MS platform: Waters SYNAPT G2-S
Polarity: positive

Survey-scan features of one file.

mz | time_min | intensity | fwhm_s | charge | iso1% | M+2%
780.591 | 12.57 | 1.1e3 | 20 | 2 | 64 | -
854.547 | 12.57 | 5.5e2 | 18 | - | - | -
706.507 | 12.57 | 5.2e2 | 13 | - | - | -
715.491 | 12.57 | 5.0e2 | 14 | 1 | 52 | -
577.448 | 12.57 | 4.9e2 | 44 | - | - | -
818.616 | 12.57 | 4.0e2 | 7 | - | - | -
873.768 | 12.57 | 3.8e2 | 12 | - | - | -
754.688 | 12.57 | 3.7e2 | 15 | - | - | -
575.505 | 12.57 | 3.3e2 | 9 | - | - | -
844.685 | 12.58 | 8.9e2 | 13 | - | - | -
258.277 | 12.58 | 5.9e2 | 5 | - | - | -
838.571 | 12.58 | 5.8e2 | 14 | - | - | -
326.379 | 12.58 | 4.6e2 | 37 | - | - | -
776.557 | 12.58 | 4.4e2 | 9 | - | - | -
745.538 | 12.58 | 4.3e2 | 29 | - | - | -
799.675 | 12.58 | 4.2e2 | 10 | - | - | -
856.710 | 12.58 | 3.5e2 | 11 | - | - | -
906.689 | 12.58 | 3.4e2 | 26 | - | - | -
506.316 | 12.60 | 6.7e2 | 76 | - | - | -
801.689 | 12.60 | 5.8e2 | 8 | - | - | -
656.583 | 12.60 | 5.2e2 | 30 | - | - | -
783.722 | 12.60 | 5.0e2 | 10 | - | - | -
870.648 | 12.60 | 4.4e2 | 36 | - | - | -
818.596 | 12.62 | 9.9e2 | 15 | - | - | -
593.415 | 12.62 | 5.5e2 | 10 | - | - | -
583.404 | 12.62 | 4.4e2 | 31 | - | - | -
806.725 | 12.62 | 4.3e2 | 14 | - | - | -
526.432 | 12.62 | 3.9e2 | 16 | - | - | -
570.456 | 12.62 | 3.9e2 | 31 | - | - | -
393.299 | 12.62 | 3.7e2 | 7 | - | - | -
230.248 | 12.63 | 1.3e3 | 126 | - | - | -
808.738 | 12.63 | 9.9e2 | 28 | - | - | -
682.511 | 12.63 | 6.7e2 | 22 | - | - | -
462.290 | 12.63 | 5.8e2 | 13 | - | - | -
791.579 | 12.63 | 5.1e2 | 9 | - | - | -
872.769 | 12.63 | 4.9e2 | 41 | - | - | -
489.295 | 12.63 | 4.5e2 | 9 | - | - | -
594.369 | 12.63 | 4.4e2 | 54 | - | - | -
280.097 | 12.63 | 4.3e2 | 70 | - | - | -
512.379 | 12.63 | 3.6e2 | 60 | - | - | -
